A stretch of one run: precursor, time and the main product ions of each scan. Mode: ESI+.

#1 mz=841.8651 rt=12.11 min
637.314 <1000> 781.547 <835> 825.585 <833> 622.365 <797> 782.377 <762> 825.329 <693> 804.804 <675> 566.115 <669> 642.285 <651> 628.294 <613> 523.088 <520> 620.994 <519> 656.128 <490> 641.116 <484> 810.053 <441> 643.268 <421> 448.835 <418> 759.298 <400> 768.334 <397> 409.179 <395> 521.180 <382> 822.601 <371>

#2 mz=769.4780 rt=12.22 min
609.275 <1000> 555.225 <848> 423.072 <817> 610.327 <343> 395.020 <331> 369.048 <204> 424.119 <201> 591.263 <194> 553.230 <167> 556.186 <162> 396.102 <121> 581.201 <111> 611.366 <101> 366.969 <101> 750.474 <95> 483.148 <95> 554.201 <85> 599.325 <77> 371.084 <64> 493.287 <56> 592.290 <55> 688.709 <54>

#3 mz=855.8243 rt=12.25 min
641.344 <1000> 651.357 <576> 795.520 <537> 642.324 <376> 437.095 <293> 413.071 <267> 465.141 <257> 796.483 <234> 652.333 <209> 581.316 <204> 405.101 <147> 377.142 <89> 591.304 <83> 438.086 <76> 643.334 <74> 466.153 <73> 797.452 <70> 414.103 <66> 582.302 <61> 653.319 <45> 592.334 <41> 483.189 <36>

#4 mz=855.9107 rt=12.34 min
641.327 <1000> 651.382 <572> 795.512 <485> 581.306 <370> 609.356 <312> 437.097 <281> 413.079 <249> 465.134 <242> 455.098 <231> 796.501 <225> 642.273 <212> 599.295 <208> 395.104 <194> 669.399 <186> 483.185 <184> 652.385 <174> 423.109 <130> 405.033 <122> 582.310 <114> 610.352 <105> 591.329 <79> 767.514 <79>

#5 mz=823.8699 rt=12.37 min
655.348 <1000> 656.348 <433> 619.323 <430> 413.033 <312> 451.072 <234> 620.310 <222> 749.418 <191> 581.258 <154> 433.084 <80> 545.183 <75> 582.262 <72> 641.236 <60> 763.450 <59> 807.477 <58> 414.078 <58> 750.403 <57> 601.347 <54> 452.114 <53> 805.328 <44> 434.061 <42> 765.490 <41> 657.385 <40>

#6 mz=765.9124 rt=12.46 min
597.304 <1000> 605.294 <658> 598.299 <337> 369.055 <318> 437.063 <315> 705.372 <245> 606.282 <231> 537.251 <204> 419.055 <147> 599.304 <91> 706.465 <81> 377.140 <80> 545.263 <79> 438.106 <66> 538.249 <56> 420.068 <52> 370.090 <43> 587.231 <39> 607.256 <35> 546.226 <34> 507.127 <31> 493.287 <31>

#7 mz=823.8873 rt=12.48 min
656.335 <1000> 749.471 <699> 655.337 <651> 619.289 <522> 505.133 <471> 276.022 <451> 725.366 <432> 421.045 <391> 806.639 <389> 571.382 <362> 541.230 <356> 807.255 <328> 765.552 <324> 687.336 <312> 639.345 <297> 321.944 <267> 657.382 <247> 543.292 <238> 725.074 <237> 764.240 <234> 706.306 <234> 622.489 <233>

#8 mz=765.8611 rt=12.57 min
597.257 <1000> 605.347 <624> 705.417 <335> 598.218 <329> 599.265 <305> 537.195 <245> 706.266 <187> 368.954 <179> 437.063 <163> 413.049 <122> 606.207 <102> 606.445 <102> 580.491 <97> 370.042 <89> 358.933 <85> 718.254 <82> 665.357 <78> 418.920 <78> 563.371 <77> 338.738 <68> 747.366 <68> 683.210 <65>

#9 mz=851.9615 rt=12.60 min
683.367 <1000> 791.456 <639> 605.283 <594> 437.043 <464> 455.094 <364> 684.298 <300> 623.270 <278> 597.413 <233> 456.080 <216> 685.287 <187> 545.223 <169> 815.483 <156> 792.446 <119> 793.493 <112> 546.221 <110> 606.208 <110> 624.233 <106> 587.269 <104> 394.967 <103> 377.130 <99> 834.419 <98> 419.027 <87>

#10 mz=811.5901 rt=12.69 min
597.273 <1000> 751.482 <448> 651.312 <428> 437.051 <395> 598.310 <363> 752.483 <269> 465.147 <264> 652.380 <237> 405.033 <205> 369.052 <164> 377.061 <150> 537.204 <146> 809.477 <139> 591.276 <122> 623.236 <77> 653.327 <72> 406.129 <64> 466.114 <63> 438.068 <61> 493.205 <47> 538.231 <46> 753.506 <46>

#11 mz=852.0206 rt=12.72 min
683.384 <1000> 771.427 <484> 736.961 <465> 595.328 <429> 834.414 <428> 425.491 <411> 835.314 <368> 768.259 <353> 832.459 <348> 833.366 <328> 711.371 <327> 571.406 <322> 311.178 <322> 357.048 <289> 567.288 <287> 519.394 <268> 753.366 <268> 770.418 <267> 286.960 <260> 816.818 <245> 639.491 <245> 552.241 <242>

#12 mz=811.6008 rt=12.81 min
774.289 <1000> 774.504 <961> 809.470 <404> 555.302 <367> 794.527 <302> 599.248 <299> 776.513 <290> 557.243 <273> 728.173 <273> 684.459 <245> 792.614 <239> 406.023 <225> 550.429 <216> 751.359 <215> 597.549 <212> 465.241 <211> 290.990 <205> 525.303 <201> 668.305 <195> 775.520 <195> 529.335 <192> 651.365 <189>

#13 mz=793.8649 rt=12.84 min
513.180 <1000> 514.225 <755> 621.375 <680> 606.311 <554> 624.298 <404> 625.305 <377> 623.369 <336> 515.163 <274> 622.371 <215> 394.992 <209> 333.092 <203> 776.398 <195> 774.697 <179> 516.247 <155> 573.493 <151> 774.444 <131> 566.084 <125> 613.743 <123> 608.334 <120> 763.025 <116> 423.935 <115> 407.106 <113>

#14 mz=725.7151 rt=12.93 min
511.126 <1000> 423.004 <918> 609.148 <493> 609.380 <345> 706.276 <279> 707.392 <262> 512.962 <257> 439.960 <253> 424.018 <246> 512.201 <220> 236.962 <210> 610.315 <210> 324.999 <186> 519.125 <166> 446.993 <156> 313.123 <152> 645.097 <149> 642.084 <140> 659.916 <135> 564.305 <134> 594.178 <128> 706.891 <124>

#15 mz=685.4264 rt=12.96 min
666.620 <1000> 667.588 <501> 668.615 <133> 648.643 <90> 649.618 <45>

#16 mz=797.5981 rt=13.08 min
583.282 <1000> 609.352 <678> 423.087 <625> 584.305 <396> 397.108 <378> 395.043 <230> 515.233 <229> 623.417 <188> 610.302 <146> 795.571 <118> 779.580 <106> 424.066 <93> 540.064 <86> 511.134 <82> 574.366 <82> 389.209 <69> 778.391 <66> 633.304 <60> 324.959 <59> 611.364 <58> 780.397 <58> 479.991 <57>

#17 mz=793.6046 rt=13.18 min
625.382 <1000> 791.586 <945> 605.236 <421> 626.356 <376> 396.980 <373> 513.206 <311> 437.003 <266> 565.363 <241> 419.048 <222> 627.302 <169> 733.154 <153> 712.273 <128> 423.178 <128> 606.307 <94> 653.265 <93> 438.047 <92> 733.659 <89> 588.334 <87> 775.486 <86> 377.083 <85> 747.459 <84> 776.618 <83>

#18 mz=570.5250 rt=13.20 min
311.123 <1000> 283.034 <326> 551.991 <169> 284.154 <160> 459.992 <159> 270.115 <114> 479.274 <106> 312.220 <85> 478.199 <59> 249.896 <57> 330.022 <48> 551.491 <33> 313.114 <29> 439.146 <24>

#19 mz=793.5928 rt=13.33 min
513.232 <1000> 777.511 <928> 697.393 <865> 437.045 <720> 791.585 <589> 609.289 <581> 591.264 <499> 511.137 <350> 423.044 <314> 621.431 <302> 757.640 <299> 625.373 <294> 563.194 <292> 711.322 <281> 627.323 <260> 395.013 <259> 623.331 <257> 669.247 <243> 651.259 <238> 514.094 <209> 515.184 <196> 413.083 <187>

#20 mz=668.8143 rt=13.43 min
311.148 <1000> 283.135 <880> 284.111 <177> 312.125 <91> 489.023 <53> 584.741 <50> 585.428 <46> 649.556 <46> 336.397 <39> 625.398 <28> 621.741 <26> 358.044 <25> 651.267 <24> 344.085 <23> 448.053 <20>

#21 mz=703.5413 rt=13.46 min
683.526 <1000> 672.598 <541> 399.133 <517> 673.426 <510> 654.451 <431> 208.010 <387> 634.491 <371> 546.454 <368> 390.022 <363> 418.973 <335> 452.143 <327> 452.333 <310> 684.210 <309> 629.018 <305> 468.335 <299> 408.137 <278> 432.272 <274> 234.994 <271> 656.401 <264> 504.303 <262> 493.991 <259> 673.799 <255>

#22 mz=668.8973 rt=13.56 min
311.201 <1000> 283.046 <409> 527.241 <275> 635.241 <220> 371.272 <143> 586.321 <137> 553.147 <121> 621.522 <119> 585.334 <116> 597.272 <109> 471.085 <107> 538.272 <105> 312.147 <101> 565.584 <95> 613.428 <94> 634.209 <88> 370.022 <87> 608.180 <86> 523.428 <78> 557.026 <72> 623.303 <69> 587.022 <66>

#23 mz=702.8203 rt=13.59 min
672.464 <1000> 505.082 <441> 382.080 <381> 452.190 <378> 674.491 <378> 684.621 <364> 673.475 <310> 411.879 <281> 392.274 <257> 278.897 <248> 461.058 <245> 546.355 <244> 656.530 <236> 422.070 <222> 336.772 <220> 609.407 <209> 409.115 <198> 413.084 <197> 366.147 <195> 453.093 <194> 685.561 <191> 622.804 <185>

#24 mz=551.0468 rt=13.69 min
298.234 <1000> 299.182 <279> 296.228 <120> 479.053 <65> 300.209 <30>

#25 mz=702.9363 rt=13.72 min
672.561 <1000> 674.529 <464> 547.225 <447> 654.498 <368> 452.176 <296> 275.961 <264> 473.022 <261> 424.137 <252> 684.507 <250> 645.272 <207> 385.170 <202> 311.178 <197> 673.453 <194> 380.023 <179> 636.430 <179> 283.944 <177> 621.900 <177> 283.084 <167> 658.428 <166> 317.085 <163> 687.334 <160> 453.182 <158>

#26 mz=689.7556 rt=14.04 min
674.150 <1000> 589.366 <804> 620.286 <702> 631.365 <693> 362.115 <593> 587.053 <592> 573.273 <540> 392.928 <503> 673.742 <489> 332.334 <452> 523.521 <387> 622.271 <386> 225.021 <328> 643.491 <288> 558.208 <283> 653.455 <280> 545.273 <270> 652.208 <264> 607.249 <244> 415.085 <212> 322.841 <196> 445.083 <195>

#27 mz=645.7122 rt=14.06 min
565.085 <1000> 377.178 <901> 627.211 <778> 414.491 <765> 629.486 <559> 311.085 <532> 558.365 <431> 371.178 <357> 402.053 <269> 563.116 <243> 489.053 <241> 586.270 <191> 506.212 <116> 615.427 <111> 578.428 <101> 516.422 <78> 545.292 <60>

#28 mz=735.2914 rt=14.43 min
654.323 <1000> 502.205 <734> 520.178 <413> 655.351 <343> 733.541 <294> 653.365 <290> 501.092 <248> 655.004 <152> 385.085 <140> 517.116 <137> 503.084 <112> 386.107 <105> 675.241 <100> 473.272 <82> 518.134 <77> 534.022 <75> 519.181 <70> 579.555 <64> 438.085 <63> 657.189 <61> 652.887 <57> 653.818 <57>

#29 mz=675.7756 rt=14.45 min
645.366 <1000> 573.365 <960> 389.022 <841> 594.836 <796> 328.960 <776> 432.147 <773> 283.196 <696> 549.429 <633> 592.303 <604> 401.053 <596> 352.959 <581> 475.085 <548> 646.335 <418> 628.398 <400> 595.157 <383> 659.553 <377> 657.552 <286> 232.989 <277> 541.094 <273> 657.808 <268> 325.020 <260> 594.474 <257>

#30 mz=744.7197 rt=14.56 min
663.367 <1000> 664.375 <433> 607.284 <123> 665.305 <70> 608.354 <56> 606.382 <24> 666.353 <22> 665.042 <21>

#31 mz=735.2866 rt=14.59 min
654.320 <1000> 653.260 <689> 655.354 <299> 653.517 <83> 733.478 <80> 716.584 <56> 501.181 <52> 655.980 <46> 652.769 <43> 690.897 <39> 340.897 <37> 520.303 <36> 656.342 <29> 517.272 <29> 686.398 <27> 647.241 <25> 569.334 <24> 687.397 <22> 527.178 <22>

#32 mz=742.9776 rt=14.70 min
663.363 <1000> 664.332 <294> 607.421 <130> 608.300 <63> 665.410 <21>

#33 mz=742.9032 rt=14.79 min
663.387 <1000> 664.374 <384> 607.289 <105> 608.299 <94> 665.403 <90> 609.349 <30> 665.084 <23>

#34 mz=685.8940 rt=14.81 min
299.118 <1000> 493.243 <928> 602.009 <805> 666.896 <593> 429.074 <582> 666.510 <522> 603.376 <493> 651.326 <491> 667.551 <406> 479.084 <356> 431.178 <353> 602.218 <336> 536.055 <334> 333.115 <274> 498.117 <266> 421.084 <255> 513.053 <240> 402.084 <237> 619.366 <235> 340.303 <215> 515.271 <175> 649.639 <155>

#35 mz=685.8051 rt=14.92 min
278.084 <1000> 617.615 <846> 666.515 <791> 502.365 <657> 639.373 <345> 667.366 <341> 607.396 <316> 402.993 <281> 390.834 <265> 651.990 <252> 605.240 <246> 352.990 <222> 616.520 <202> 515.207 <109> 668.615 <102> 529.361 <87> 213.955 <66> 373.917 <36> 429.075 <22>

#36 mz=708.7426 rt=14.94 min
663.368 <1000> 664.342 <611> 607.300 <376> 608.284 <163> 665.264 <46> 609.193 <44> 552.172 <30> 665.586 <27> 281.992 <21>

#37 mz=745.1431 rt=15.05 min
664.378 <1000> 665.367 <314> 663.459 <166> 675.382 <103> 728.524 <88> 324.928 <62> 699.522 <59> 682.430 <59> 719.490 <53> 543.335 <49> 490.086 <43> 544.272 <42> 743.341 <41> 608.274 <39> 666.179 <37> 707.490 <36> 660.428 <35> 463.178 <28> 552.210 <27> 661.397 <24> 664.821 <22> 725.645 <21>

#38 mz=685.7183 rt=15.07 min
618.533 <1000> 357.054 <958> 611.241 <907> 666.413 <770> 617.437 <729> 666.692 <604> 502.136 <492> 346.966 <420> 517.334 <268> 667.459 <243> 598.364 <172> 619.207 <140> 619.465 <129> 639.302 <122> 264.989 <95> 627.210 <83> 519.396 <82> 573.299 <72> 501.173 <70> 541.241 <59> 602.924 <55> 559.141 <54>

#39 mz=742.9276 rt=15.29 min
663.418 <1000> 664.301 <246> 608.337 <175> 607.282 <153> 664.440 <94> 662.899 <91> 665.428 <79> 603.459 <67> 551.303 <63> 664.060 <62> 665.093 <60> 663.825 <55> 741.334 <43> 697.271 <41> 600.397 <37> 725.446 <35> 508.241 <32> 666.709 <29> 695.307 <25> 665.235 <22>

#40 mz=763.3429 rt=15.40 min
530.239 <1000> 682.069 <592> 682.337 <570> 548.204 <518> 529.204 <486> 413.106 <372> 546.997 <298> 531.199 <279> 414.040 <276> 681.434 <244> 683.332 <222> 549.161 <202> 548.329 <201> 547.287 <194> 681.113 <182> 682.518 <129> 679.402 <102> 544.260 <100> 683.128 <99> 563.090 <94> 562.114 <91> 643.397 <90>

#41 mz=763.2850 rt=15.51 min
682.369 <1000> 508.335 <667> 535.179 <527> 548.836 <404> 561.742 <302> 415.147 <225> 681.493 <219> 548.399 <202> 548.216 <184> 413.084 <166> 565.052 <125> 529.207 <109> 530.333 <91> 643.333 <80> 659.266 <39> 682.962 <39> 682.104 <21>

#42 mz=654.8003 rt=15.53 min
374.103 <1000> 392.118 <669> 636.508 <571> 344.094 <407> 624.338 <301> 638.546 <173> 375.167 <164> 345.120 <150> 283.084 <149> 492.243 <148> 526.303 <146> 314.147 <121> 356.012 <121> 592.428 <118> 328.272 <112> 538.209 <110> 468.209 <108> 211.928 <103> 372.959 <99> 618.398 <97> 385.209 <95> 346.115 <89>

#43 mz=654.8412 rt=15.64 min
636.498 <1000> 638.592 <455> 374.110 <444> 392.066 <415> 637.554 <253> 624.461 <177> 292.241 <169> 375.137 <156> 625.495 <145> 372.835 <138> 311.084 <135> 393.295 <135> 324.085 <131> 298.022 <118> 345.147 <108> 504.397 <106> 326.187 <99> 635.816 <96> 316.053 <87> 344.014 <87> 355.998 <87> 618.430 <77>

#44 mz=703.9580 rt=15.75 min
418.961 <1000> 569.265 <903> 570.336 <410> 262.933 <217> 621.334 <186> 622.294 <173> 422.178 <141> 702.448 <140> 701.272 <94> 547.272 <90> 592.365 <82> 685.308 <72> 440.960 <71> 284.959 <66> 419.980 <55> 351.991 <51> 615.241 <46> 418.366 <44> 526.240 <42> 571.182 <40> 477.084 <39> 435.928 <39>

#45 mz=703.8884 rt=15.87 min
621.318 <1000> 569.267 <866> 454.241 <679> 570.223 <618> 263.054 <540> 626.180 <375> 607.209 <362> 475.178 <327> 631.553 <315> 488.990 <314> 513.334 <282> 311.084 <262> 260.834 <243> 654.586 <225> 335.021 <199> 675.582 <181> 503.115 <172> 418.927 <147> 313.928 <139> 262.865 <97> 574.455 <96> 563.175 <64>

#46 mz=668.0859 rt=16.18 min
587.327 <1000> 586.356 <265> 588.303 <137> 589.428 <40> 588.441 <26> 527.085 <22>

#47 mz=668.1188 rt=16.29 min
587.277 <1000> 588.334 <411> 530.149 <149> 666.554 <146> 295.960 <101> 589.303 <98> 610.428 <94> 586.244 <76> 651.460 <45> 632.052 <36> 554.239 <30> 514.114 <29> 587.794 <28> 444.896 <22> 557.302 <20>

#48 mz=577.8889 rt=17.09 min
559.282 <1000> 461.335 <842> 265.204 <784> 266.089 <629> 264.084 <331> 249.928 <284> 397.079 <133> 536.205 <95> 558.574 <41>

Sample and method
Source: Fungi
Acquired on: amaZon X
Preparation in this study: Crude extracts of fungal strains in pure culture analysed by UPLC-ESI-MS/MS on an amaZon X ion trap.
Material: crude extract of pure fungal culture
Setting: root endosphere isolate
Method: UPLC-ESI-MS/MS, amaZon X
Data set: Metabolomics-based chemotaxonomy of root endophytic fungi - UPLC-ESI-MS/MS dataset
